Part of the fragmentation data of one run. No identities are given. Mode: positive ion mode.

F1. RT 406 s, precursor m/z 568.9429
│ mz │ I │
│ 104.052 │ 609 │
│ 129.101 │ 1440 │
│ 157.098 │ 337 │
│ 203.101 │ 245 │
│ 257.198 │ 330 │
│ 288.137 │ 291 │
│ 345.177 │ 271 │
│ 385.294 │ 501 │
│ 565.921 │ 269 │
│ 568.946 │ 9999 │

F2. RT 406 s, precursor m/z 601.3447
│ mz │ I │
│ 133.085 │ 9999 │
│ 177.112 │ 4963 │
│ 221.138 │ 3430 │
│ 340.257 │ 3657 │
│ 379.968 │ 6269 │
│ 380.304 │ 3139 │
│ 467.360 │ 3366 │
│ 568.946 │ 5912 │
│ 569.448 │ 3818 │
│ 598.941 │ 2632 │

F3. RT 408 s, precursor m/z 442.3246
│ mz │ I │
│ 100.111 │ 9999 │
│ 128.106 │ 1562 │
│ 129.102 │ 1076 │
│ 156.101 │ 1886 │
│ 231.153 │ 1146 │
│ 259.147 │ 1197 │
│ 371.313 │ 683 │
│ 386.246 │ 1831 │
│ 432.860 │ 519 │
│ 442.331 │ 2296 │

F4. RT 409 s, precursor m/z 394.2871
│ mz │ I │
│ 120.080 │ 6659 │
│ 129.101 │ 957 │
│ 233.164 │ 9999 │
│ 234.168 │ 1571 │
│ 245.186 │ 2531 │
│ 261.159 │ 6088 │
│ 262.163 │ 1084 │
│ 385.292 │ 1151 │
│ 392.253 │ 1420 │
│ 394.291 │ 5229 │

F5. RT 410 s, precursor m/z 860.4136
│ mz │ I │
│ 129.102 │ 5507 │
│ 237.123 │ 6171 │
│ 301.122 │ 8764 │
│ 368.164 │ 4196 │
│ 392.253 │ 4494 │
│ 448.849 │ 4221 │
│ 625.337 │ 4543 │
│ 643.348 │ 9999 │
│ 644.353 │ 4345 │
│ 796.425 │ 6865 │

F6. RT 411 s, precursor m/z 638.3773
│ mz │ I │
│ 102.066 │ 3559 │
│ 124.080 │ 3596 │
│ 133.085 │ 9999 │
│ 177.112 │ 7123 │
│ 221.139 │ 4304 │
│ 243.152 │ 2856 │
│ 448.849 │ 3232 │
│ 561.937 │ 3664 │
│ 562.439 │ 2827 │
│ 568.946 │ 2876 │

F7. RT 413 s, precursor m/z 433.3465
│ mz │ I │
│ 100.111 │ 9999 │
│ 101.114 │ 623 │
│ 128.106 │ 1704 │
│ 156.101 │ 1952 │
│ 213.196 │ 850 │
│ 241.191 │ 1010 │
│ 368.290 │ 1911 │
│ 371.312 │ 544 │
│ 433.352 │ 1395 │

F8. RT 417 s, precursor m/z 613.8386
│ mz │ I │
│ 100.111 │ 5019 │
│ 133.085 │ 4528 │
│ 177.112 │ 2671 │
│ 354.274 │ 9999 │
│ 355.278 │ 2785 │
│ 448.851 │ 2386 │
│ 481.376 │ 2820 │
│ 561.938 │ 4152 │
│ 562.441 │ 3484 │
│ 613.845 │ 2435 │

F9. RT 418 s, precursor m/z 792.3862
│ mz │ I │
│ 130.064 │ 3054 │
│ 159.092 │ 4360 │
│ 270.123 │ 1802 │
│ 296.124 │ 2369 │
│ 312.134 │ 2229 │
│ 413.182 │ 9999 │
│ 414.185 │ 2145 │
│ 431.192 │ 2863 │
│ 512.250 │ 5829 │
│ 530.260 │ 1891 │

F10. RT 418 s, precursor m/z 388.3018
│ mz │ I │
│ 104.052 │ 589 │
│ 129.101 │ 1626 │
│ 154.122 │ 1542 │
│ 257.196 │ 525 │
│ 294.892 │ 552 │
│ 378.285 │ 860 │
│ 382.302 │ 1031 │
│ 385.292 │ 2571 │
│ 385.793 │ 1211 │
│ 388.306 │ 9999 │

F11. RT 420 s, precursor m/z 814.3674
│ mz │ I │
│ 413.182 │ 731 │
│ 431.193 │ 276 │
│ 512.250 │ 583 │
│ 530.260 │ 263 │
│ 550.251 │ 266 │
│ 570.253 │ 414 │
│ 637.331 │ 384 │
│ 683.336 │ 1155 │
│ 684.338 │ 391 │
│ 814.373 │ 9999 │

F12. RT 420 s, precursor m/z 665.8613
│ mz │ I │
│ 102.067 │ 3984 │
│ 129.102 │ 4619 │
│ 328.187 │ 6869 │
│ 345.178 │ 4231 │
│ 354.275 │ 8359 │
│ 413.180 │ 9247 │
│ 459.226 │ 4528 │
│ 512.251 │ 9999 │
│ 530.260 │ 7363 │
│ 603.930 │ 4565 │

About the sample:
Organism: Photorhabdus or Xenorhabdus
Instrument: impact
Preparation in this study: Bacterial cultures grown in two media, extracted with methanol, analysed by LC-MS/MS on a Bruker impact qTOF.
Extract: methanol
Material: bacterial culture extract
Method: Bruker impact qTOF LC-MS/MS
Data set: PhotoXeno Thai screen
